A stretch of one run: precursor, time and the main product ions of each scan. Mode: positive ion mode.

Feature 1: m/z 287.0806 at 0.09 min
MZ	262.810	177.067	143.033	128.164	128.140	128.084	128.076	68.978	68.968	68.952	68.945	68.924	68.922	68.904	68.900	68.896	68.889	68.884
height	5.5	100.0	4.1	3.9	3.8	3.7	4.7	4.0	5.2	5.2	3.9	5.2	5.1	3.9	4.6	7.8	4.0	10.7

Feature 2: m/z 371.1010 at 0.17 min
MZ	355.069	348.923	343.263	341.417	316.369	307.673	262.811	199.779	156.977	146.064	143.031	128.150	128.130	128.114	128.097	128.090	128.071	128.057
height	100.0	8.2	12.8	43.4	8.5	8.8	11.6	7.0	7.5	6.3	13.4	10.7	10.2	8.5	8.9	12.2	16.7	6.5

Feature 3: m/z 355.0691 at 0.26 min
MZ	353.192	348.926	343.261	341.338	339.041	307.667	285.009	268.978	266.998	262.811	199.779	191.246	156.975	143.028	128.146	128.111	128.079	128.038
height	7.9	8.3	13.8	7.4	7.2	14.7	100.0	11.1	34.9	10.1	7.6	10.6	9.5	11.5	7.5	7.5	12.2	13.9

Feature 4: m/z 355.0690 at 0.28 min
MZ	343.264	316.392	316.318	285.009	268.977	266.999	262.811	199.776	191.234	156.970	143.025	128.131	128.108	128.100	128.089	128.072	128.047	128.033
height	14.1	10.5	9.8	100.0	19.8	40.4	11.9	14.0	11.2	9.3	16.8	13.3	9.4	11.4	11.3	20.2	12.1	9.3

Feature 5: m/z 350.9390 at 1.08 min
MZ	348.924	343.267	307.663	307.042	262.814	252.971	230.990	191.231	191.214	158.912	143.027	128.170	128.160	128.132	128.098	128.073	128.033	128.016
height	8.0	8.0	8.1	6.8	10.4	100.0	31.5	6.1	8.5	54.9	9.2	5.6	6.1	6.4	6.6	8.1	7.7	7.3

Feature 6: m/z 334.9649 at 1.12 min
MZ	316.368	316.091	307.675	262.814	236.998	215.016	199.780	191.230	156.977	143.029	128.141	128.098	128.086	128.065	128.049	128.025	128.018	128.003
height	5.1	4.2	5.1	8.7	100.0	36.1	5.6	9.0	4.2	9.3	6.8	10.0	4.0	6.9	6.8	7.1	7.3	4.8

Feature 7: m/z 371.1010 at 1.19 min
MZ	355.069	348.921	343.260	341.404	316.345	307.673	283.779	262.810	199.777	191.244	191.208	191.189	143.031	128.085	128.043	128.031	128.012	127.989
height	100.0	7.3	7.2	31.2	8.3	8.6	7.6	11.8	7.4	15.1	11.3	6.5	10.3	9.1	10.2	13.4	6.1	6.9

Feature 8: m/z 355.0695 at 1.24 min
MZ	353.164	343.257	341.409	316.270	285.009	268.978	266.998	262.806	199.778	191.247	191.238	173.052	143.017	128.107	128.049	128.031	128.022	128.008
height	19.4	14.7	39.3	7.0	100.0	8.2	42.6	12.2	7.8	9.9	9.8	12.6	9.7	9.5	9.5	7.2	9.4	7.2

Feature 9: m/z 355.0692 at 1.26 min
MZ	353.182	343.258	341.390	285.009	268.978	266.998	262.807	191.230	191.191	191.169	143.024	128.147	128.078	128.059	128.022	128.014	127.990	127.980
height	7.5	9.3	35.6	100.0	7.6	35.9	10.0	10.4	11.6	7.3	11.4	8.5	8.4	7.8	8.1	7.7	9.7	7.6

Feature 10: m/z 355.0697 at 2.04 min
MZ	343.248	341.423	316.341	307.665	285.009	268.977	266.999	262.801	199.779	191.242	191.206	143.024	128.129	128.083	128.070	128.030	128.011	127.989
height	11.6	30.1	5.5	6.3	100.0	13.9	35.9	11.9	7.3	10.6	6.8	9.3	7.8	8.8	5.7	7.6	7.0	7.7

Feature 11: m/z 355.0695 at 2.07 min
MZ	343.252	316.192	307.671	285.009	268.979	266.999	262.803	199.779	191.207	191.193	143.030	128.118	128.089	128.067	128.059	128.044	128.023	128.002
height	8.0	8.2	8.4	100.0	18.9	29.0	9.5	6.9	11.4	8.7	10.6	8.3	6.8	9.7	8.9	8.5	7.3	11.6

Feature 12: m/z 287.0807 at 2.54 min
MZ	262.807	191.194	191.176	177.067	143.027	128.096	128.086	128.039	127.992	127.985	70.921	68.964	68.947	68.930	68.913	68.906	68.896	68.883
height	4.4	3.5	5.2	100.0	5.3	4.7	4.9	3.7	4.0	4.1	6.5	3.9	5.0	5.9	6.4	4.0	5.6	7.4

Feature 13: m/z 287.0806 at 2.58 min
MZ	262.817	199.772	191.248	191.226	177.067	143.031	128.147	128.095	128.033	128.021	70.921	68.955	68.938	68.921	68.914	68.907	68.899	68.882
height	5.8	4.3	5.0	5.5	100.0	5.2	4.2	4.5	4.2	4.6	4.2	4.5	6.8	6.1	5.4	6.3	10.7	6.1

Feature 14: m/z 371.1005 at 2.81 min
MZ	355.069	348.934	343.260	341.371	316.271	307.670	262.807	199.771	191.241	168.197	143.029	128.152	128.141	128.116	128.093	128.083	128.039	128.028
height	100.0	6.5	10.9	24.7	5.1	6.0	9.4	8.5	9.7	5.7	7.8	6.0	4.9	8.2	6.2	5.7	7.8	8.8

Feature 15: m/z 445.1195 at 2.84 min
MZ	429.088	343.261	341.395	341.018	316.274	307.664	262.809	199.770	191.226	170.967	156.973	143.027	128.130	128.111	128.096	128.069	128.048	128.024
height	100.0	11.0	33.6	10.9	6.0	6.2	11.2	7.8	10.2	5.6	5.3	9.4	6.4	6.2	6.4	10.8	6.7	11.1

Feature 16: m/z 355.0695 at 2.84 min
MZ	343.260	341.422	285.009	268.978	266.999	262.808	199.769	191.232	191.209	170.972	143.024	128.161	128.101	128.070	128.052	128.038	128.015	128.006
height	8.9	36.1	100.0	16.8	42.8	10.2	7.1	6.7	10.9	6.3	11.8	6.0	6.1	7.0	7.1	7.8	9.4	8.9

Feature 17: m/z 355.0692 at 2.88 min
MZ	353.188	348.899	343.263	341.422	316.231	285.009	268.978	266.999	262.812	191.236	191.217	156.973	143.027	128.119	128.098	128.063	128.053	128.021
height	7.7	7.4	10.5	38.8	7.1	100.0	10.3	40.5	12.0	13.5	10.5	7.2	12.1	7.5	8.0	8.1	8.5	12.8

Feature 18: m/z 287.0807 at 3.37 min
MZ	262.819	199.772	191.211	191.195	191.175	177.067	143.028	128.072	128.049	128.010	127.990	70.921	68.933	68.917	68.905	68.900	68.893	68.879
height	5.4	4.0	3.9	3.9	6.0	100.0	5.3	4.0	5.1	4.1	6.3	4.8	4.9	6.9	3.9	7.8	3.9	6.4

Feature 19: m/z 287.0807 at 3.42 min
MZ	262.804	191.212	191.137	177.067	143.027	128.112	128.107	128.048	128.003	127.991	127.968	70.921	68.916	68.905	68.898	68.890	68.881
height	4.0	4.1	3.3	100.0	6.1	3.4	3.1	3.3	4.4	3.3	3.7	3.6	4.3	3.2	5.6	3.7	7.3

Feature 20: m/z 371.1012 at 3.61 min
MZ	355.069	353.193	348.911	343.267	341.326	316.159	307.664	262.814	199.778	191.228	191.197	191.176	143.028	128.101	128.067	128.056	128.034	127.994
height	100.0	5.1	5.7	9.0	7.2	5.6	6.3	9.2	7.2	6.8	7.6	9.6	9.9	8.2	7.2	8.3	7.1	8.3

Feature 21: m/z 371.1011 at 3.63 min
MZ	355.069	353.186	348.918	343.261	316.365	316.162	262.807	191.231	191.190	191.173	173.060	143.026	128.104	128.067	128.055	128.023	127.999	127.991
height	100.0	17.9	4.9	10.5	5.4	6.4	10.9	7.2	11.6	7.8	13.2	7.9	7.0	5.5	7.0	7.5	9.2	8.8

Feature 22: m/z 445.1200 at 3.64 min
MZ	429.088	353.179	348.935	343.267	341.018	316.205	262.814	199.777	191.217	173.059	168.199	143.023	128.165	128.122	128.087	128.075	128.067	128.010
height	100.0	17.9	7.9	10.0	13.9	9.4	13.6	6.7	14.6	13.4	7.7	12.1	7.5	8.0	6.7	6.7	8.2	10.3

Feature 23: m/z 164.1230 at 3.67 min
MZ	147.096	146.090	146.027	145.084	143.019	137.112	136.105	134.090	133.084	122.090	122.027	68.925	68.908	68.894
height	3.4	11.4	3.5	11.0	3.2	100.0	75.8	9.5	5.4	4.4	9.4	3.4	3.8	3.4

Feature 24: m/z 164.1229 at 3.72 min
MZ	145.083	143.029	137.112	136.106	128.055	128.013	122.027	68.936	68.920	68.907	68.903	68.884
height	15.7	19.8	99.1	100.0	15.0	19.7	27.1	17.6	17.4	17.5	22.5	18.2

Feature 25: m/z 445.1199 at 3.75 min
MZ	429.089	359.026	353.203	343.257	341.016	316.141	307.676	262.807	191.213	191.175	143.031	128.137	128.094	128.034	128.021	128.012	127.990	127.980
height	100.0	8.1	9.6	11.9	11.2	7.6	11.4	12.3	10.9	12.0	13.4	10.3	9.9	9.2	12.0	7.7	11.5	12.7

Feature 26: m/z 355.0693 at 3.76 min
MZ	353.182	343.257	341.382	316.131	307.668	285.009	268.977	266.998	262.811	191.212	191.175	191.156	143.026	128.136	128.094	128.045	127.995	127.980
height	7.1	12.0	7.7	9.1	10.4	100.0	12.7	29.7	12.5	8.0	10.7	10.4	12.5	7.3	7.2	8.0	7.6	11.9

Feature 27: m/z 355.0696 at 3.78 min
MZ	348.923	343.252	285.009	268.978	266.998	262.803	199.778	191.215	191.187	191.161	156.976	143.030	128.091	128.070	128.057	128.023	128.012	127.984
height	8.7	13.8	100.0	12.5	42.7	13.5	9.6	13.5	8.8	11.0	8.8	13.6	9.0	11.6	9.9	12.0	10.1	14.5

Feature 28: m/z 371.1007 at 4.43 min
MZ	355.069	353.161	343.265	341.341	316.108	307.665	262.811	199.772	191.234	191.214	143.029	128.144	128.091	128.060	128.047	128.036	128.025	128.019
height	100.0	8.6	11.1	9.4	7.1	7.5	14.5	12.8	13.7	9.1	8.3	9.3	13.5	7.3	7.8	8.5	8.7	8.4

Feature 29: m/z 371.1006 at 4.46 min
MZ	355.069	353.189	343.261	316.309	316.251	307.667	262.806	191.238	191.220	191.199	143.025	128.144	128.097	128.087	128.067	128.044	128.024	128.002
height	100.0	7.3	12.2	6.7	8.5	7.2	11.4	9.2	10.3	6.7	10.0	8.5	13.6	7.9	9.2	14.5	10.9	7.5

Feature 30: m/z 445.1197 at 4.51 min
MZ	429.088	359.031	348.927	343.238	341.410	341.017	307.674	262.793	191.234	143.031	128.161	128.151	128.105	128.091	128.075	128.065	128.047	128.033
height	100.0	10.7	9.6	11.6	10.6	13.3	11.1	11.3	11.0	14.1	9.0	13.2	14.6	9.3	9.0	9.4	9.4	11.5

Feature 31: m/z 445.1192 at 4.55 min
MZ	429.088	359.031	353.221	348.905	343.252	341.017	316.262	262.803	199.773	191.248	191.228	143.026	128.151	128.104	128.098	128.058	128.052	128.030
height	100.0	9.3	13.2	11.3	13.7	13.0	11.2	12.4	13.9	15.0	15.1	9.5	9.3	11.8	11.7	10.9	13.2	12.7

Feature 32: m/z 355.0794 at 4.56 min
MZ	343.260	341.342	307.666	285.009	268.978	266.998	262.809	199.773	191.237	163.038	143.028	128.148	128.136	128.112	128.092	128.078	128.037	127.997
height	14.7	8.8	10.7	100.0	12.1	27.5	14.5	11.7	14.2	24.1	14.9	9.2	11.5	9.4	11.7	8.9	12.9	9.2

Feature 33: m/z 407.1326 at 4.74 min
MZ	363.142	350.109	343.262	341.327	337.163	319.153	316.324	307.672	262.810	241.054	223.043	197.064	179.053	143.031	128.137	128.103	128.072	128.061
height	97.1	9.4	14.4	7.1	100.0	90.5	7.7	9.5	9.5	53.0	88.2	18.2	9.9	9.5	7.7	9.6	7.4	10.1

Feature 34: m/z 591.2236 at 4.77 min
MZ	572.102	504.213	474.925	467.291	467.267	467.196	412.035	353.188	348.923	343.255	341.318	340.052	324.057	307.664	262.800	205.147	199.772	156.973
height	27.7	5.4	12.3	6.8	6.9	22.5	100.0	7.4	8.2	8.6	8.1	11.7	5.2	10.7	6.8	5.3	8.1	7.0

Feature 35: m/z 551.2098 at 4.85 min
MZ	533.190	507.203	489.197	474.908	467.210	446.192	415.144	379.150	343.257	341.339	329.133	328.151	316.323	307.671	287.100	270.072	262.809	143.028
height	13.3	7.6	5.9	6.2	12.4	8.9	4.5	4.1	7.6	5.0	5.2	4.6	3.9	5.4	100.0	5.4	5.9	6.2

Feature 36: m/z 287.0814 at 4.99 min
MZ	270.073	262.807	191.242	177.067	143.027	128.152	128.093	128.045	128.037	68.969	68.952	68.948	68.931	68.924	68.905	68.902	68.884	68.880
height	5.2	5.6	4.1	100.0	5.2	4.5	4.2	4.6	5.0	3.6	4.5	5.2	4.6	5.6	6.6	8.1	4.4	5.7

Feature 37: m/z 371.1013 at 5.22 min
MZ	355.069	343.266	341.369	262.811	199.773	191.783	168.201	153.163	143.021	128.161	128.150	128.138	128.108	128.093	128.083	128.066	114.098	91.864
height	100.0	14.5	9.1	14.2	7.0	6.1	5.9	5.7	7.2	13.4	6.9	8.9	14.8	6.9	11.4	8.6	5.9	9.3

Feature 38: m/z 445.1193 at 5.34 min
MZ	429.088	383.832	359.024	343.254	341.340	341.019	307.677	262.805	199.771	160.948	156.980	143.032	128.163	128.139	128.132	128.117	128.095	128.082
height	100.0	6.4	10.4	15.6	7.7	15.0	9.4	12.7	9.9	5.8	6.6	15.2	14.2	8.6	7.7	13.2	15.4	10.3

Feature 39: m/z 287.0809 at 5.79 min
MZ	262.801	199.773	177.067	143.030	128.117	128.093	128.072	70.921	68.965	68.957	68.941	68.921	68.912	68.906	68.901	68.892	68.887	68.879
height	5.6	4.5	100.0	4.6	5.5	5.6	5.8	4.9	4.9	7.4	7.3	5.5	10.1	4.8	4.5	7.8	8.8	14.4

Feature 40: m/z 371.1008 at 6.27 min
MZ	355.069	343.244	341.723	316.356	316.311	281.813	262.797	199.773	172.183	156.975	143.029	128.168	128.122	128.111	128.093	128.082	128.065	128.051
height	100.0	16.6	7.8	8.5	7.7	8.7	17.1	12.5	7.2	9.2	14.1	13.5	10.7	7.7	13.1	12.1	11.2	10.6

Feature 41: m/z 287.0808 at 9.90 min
MZ	177.067	143.031	128.063	128.044	128.021	70.921	68.963	68.946	68.930	68.924	68.917	68.912	68.908	68.900	68.893	68.887	68.883	68.878
height	100.0	10.1	10.1	6.2	6.7	7.8	8.0	8.5	10.0	6.3	6.4	9.2	9.5	9.0	11.1	7.2	8.8	15.7

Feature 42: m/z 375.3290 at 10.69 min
MZ	348.919	343.274	316.281	313.237	307.672	262.817	211.205	199.780	191.225	156.978	143.031	128.123	128.111	128.101	128.060	128.042	128.030	128.018
height	5.7	10.4	6.0	100.0	6.1	9.8	19.3	6.9	7.2	8.1	10.9	5.8	7.9	9.0	11.0	6.3	6.1	7.9

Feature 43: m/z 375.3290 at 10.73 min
MZ	343.243	341.679	313.237	307.674	262.800	211.205	199.779	191.228	191.204	143.031	128.136	128.093	128.079	128.048	128.037	128.024	128.013	128.001
height	13.2	8.2	100.0	8.7	14.0	26.8	9.0	10.1	10.4	9.0	7.0	11.6	7.7	9.3	8.3	7.8	8.8	7.5

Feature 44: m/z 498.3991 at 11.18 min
MZ	481.373	480.710	474.912	467.205	353.177	348.914	343.250	327.203	287.258	262.803	173.056	143.022	128.131	128.076	128.047	128.034
height	100.0	11.2	3.9	9.9	8.0	3.5	3.6	3.8	4.4	4.0	4.0	3.8	5.3	5.2	3.1	3.8

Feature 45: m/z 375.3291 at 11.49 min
MZ	351.264	348.926	343.269	316.357	313.237	307.666	262.815	251.763	211.206	199.781	143.026	128.168	128.152	128.118	128.096	128.076	128.061	91.869
height	5.7	8.3	12.2	8.0	100.0	9.5	14.1	6.4	24.0	6.5	12.2	6.0	9.9	6.5	9.3	12.0	5.7	6.0

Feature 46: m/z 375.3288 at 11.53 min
MZ	353.200	343.254	341.422	316.291	316.190	313.237	307.675	294.293	262.806	211.205	199.773	173.068	143.031	128.143	128.125	128.093	128.074	128.052
height	7.3	13.2	7.8	7.6	5.8	100.0	12.7	6.5	12.3	27.8	8.1	6.2	12.0	6.7	12.7	14.7	6.9	13.2

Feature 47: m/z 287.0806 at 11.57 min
MZ	262.803	177.067	143.023	128.121	128.111	128.089	68.972	68.959	68.954	68.937	68.919	68.913	68.908	68.900	68.892	68.888	68.885	68.881
height	11.7	100.0	13.0	14.2	10.0	10.5	10.7	11.5	11.9	11.5	14.4	13.9	15.4	20.0	19.3	14.3	10.5	13.0

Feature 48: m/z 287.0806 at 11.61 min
MZ	177.067	143.026	128.141	128.087	128.060	68.973	68.956	68.940	68.933	68.925	68.919	68.909	68.901	68.896	68.891	68.887	68.883	68.878
height	100.0	11.2	10.0	15.3	9.2	9.6	14.1	12.4	9.1	15.0	10.6	13.5	14.8	15.1	29.2	10.3	10.9	12.7

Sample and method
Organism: Homo sapiens
Instrument: LTQ Orbitrap
This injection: treatment: blueberry (Vaccinium corymbosum) supplement; time: 60 min; material: urine; method: positive ionization, DDA, LTQ Orbitrap
Title: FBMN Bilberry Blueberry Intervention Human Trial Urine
